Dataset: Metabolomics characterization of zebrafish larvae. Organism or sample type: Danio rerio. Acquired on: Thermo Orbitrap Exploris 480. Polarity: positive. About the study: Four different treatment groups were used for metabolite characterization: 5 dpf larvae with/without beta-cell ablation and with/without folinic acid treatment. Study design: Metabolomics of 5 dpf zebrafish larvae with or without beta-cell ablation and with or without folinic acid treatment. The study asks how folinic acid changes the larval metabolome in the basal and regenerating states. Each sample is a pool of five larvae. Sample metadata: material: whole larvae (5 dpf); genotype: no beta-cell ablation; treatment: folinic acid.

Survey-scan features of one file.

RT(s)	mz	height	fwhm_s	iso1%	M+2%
449	193.082	2.1e5	4	-	-
449	106.086	1.6e5	4	-	-
449	199.144	1.5e5	4	-	-
449	221.077	1.4e5	5	-	-
449	768.033	1.4e5	3	-	-
449	344.085	1.3e5	6	-	-
449	563.923	1.2e5	5	-	-
449	564.921	1.2e5	5	56	-
449	314.171	1.2e5	5	-	-
449	201.033	1.2e5	6	-	-
449	133.059	1.1e5	4	-	-
449	643.928	1.1e5	3	-	-
449	447.112	1.0e5	4	-	-
449	255.145	9.5e4	3	-	-
449	270.119	9.5e4	5	-	-
449	360.080	8.2e4	5	-	-
449	148.043	7.6e4	3	-	-
449	218.059	5.5e5	4	-	-
449	320.108	2.7e5	3	-	-
449	589.010	2.3e5	5	-	-
449	127.039	1.7e5	3	-	-
449	586.018	1.2e5	5	-	-
449	190.119	1.2e5	4	-	-
449	152.049	1.1e5	4	-	-
449	539.046	9.8e4	5	-	-
449	90.526	8.8e4	9	-	-
449	160.097	8.6e4	7	-	-
449	556.138	7.1e4	3	-	-
449	100.076	7.1e4	8	-	-
450	183.061	4.6e5	13	-	-
450	307.083	3.7e5	4	33	-
450	447.068	3.1e5	4	-	-
450	82.537	2.1e5	9	-	-
450	544.991	2.0e5	6	-	-
450	525.028	1.6e5	5	-	-
450	332.193	1.4e5	3	-	-
450	586.976	1.3e5	7	-	-
450	182.032	1.1e5	13	-	-
450	350.085	1.0e5	5	-	-
450	95.044	7.5e4	10	-	-
451	246.091	7.1e5	10	-	-
451	637.202	5.9e5	4	-	-
451	641.206	4.7e5	4	-	-
451	167.048	4.6e5	13	-	-
451	142.035	4.5e5	13	13	-
451	214.099	4.5e5	7	-	-
451	271.104	4.3e5	5	11	-
451	625.181	3.9e5	4	-	-
451	640.204	2.9e5	4	-	-
451	124.024	2.7e5	13	-	-
451	199.999	2.0e5	12	-	-
451	71.024	1.9e5	3	-	-
451	545.957	1.4e5	5	-	-
451	669.080	1.3e5	3	-	-
451	636.199	1.2e5	4	-	-
451	255.035	1.1e5	5	-	-
451	313.595	1.0e5	5	-	-
451	354.092	1.0e5	5	-	-
451	257.053	9.8e4	4	-	-
451	653.225	9.1e4	4	-	-
451	251.028	8.8e4	6	-	-
451	602.170	8.1e4	4	-	-
451	334.150	8.1e4	4	-	-
451	358.270	7.6e4	5	-	-
451	579.183	7.4e4	3	-	-
451	93.059	4.8e5	7	-	-
451	249.156	2.9e5	7	-	-
451	601.058	1.6e5	4	-	-
451	597.051	1.4e5	3	-	-
451	482.149	1.3e5	5	-	-
451	196.004	1.0e5	8	-	-
451	480.018	8.5e4	6	-	-
451	661.181	7.9e4	3	-	-
451	376.146	7.1e4	4	-	-
452	86.063	1.4e5	9	-	-
452	93.065	1.1e5	5	-	-
452	185.059	7.5e4	9	-	-
453	352.122	3.1e5	4	-	-
453	574.024	1.7e5	5	-	-
453	199.039	1.3e5	16	-	-
453	349.135	1.1e5	6	-	-
453	744.229	1.0e5	3	-	-
453	319.125	1.0e5	5	-	-
453	168.109	9.9e4	4	-	-
453	200.068	7.1e4	4	-	-
453	132.072	6.6e5	5	-	-
453	168.103	6.0e5	4	-	-
453	495.999	5.6e5	5	-	-
453	513.027	4.7e5	5	-	-
453	335.095	4.4e5	5	-	-
453	367.150	4.1e5	5	22	-
453	170.033	3.4e5	5	-	-
453	639.073	3.0e5	5	21	-
453	85.076	3.0e5	3	-	-
453	887.766	2.9e5	6	-	-
453	547.972	2.9e5	4	20	-
453	323.075	2.9e5	14	-	-
453	132.085	2.8e5	5	-	-
453	887.685	2.3e5	3	56	-
453	578.031	2.3e5	5	-	-
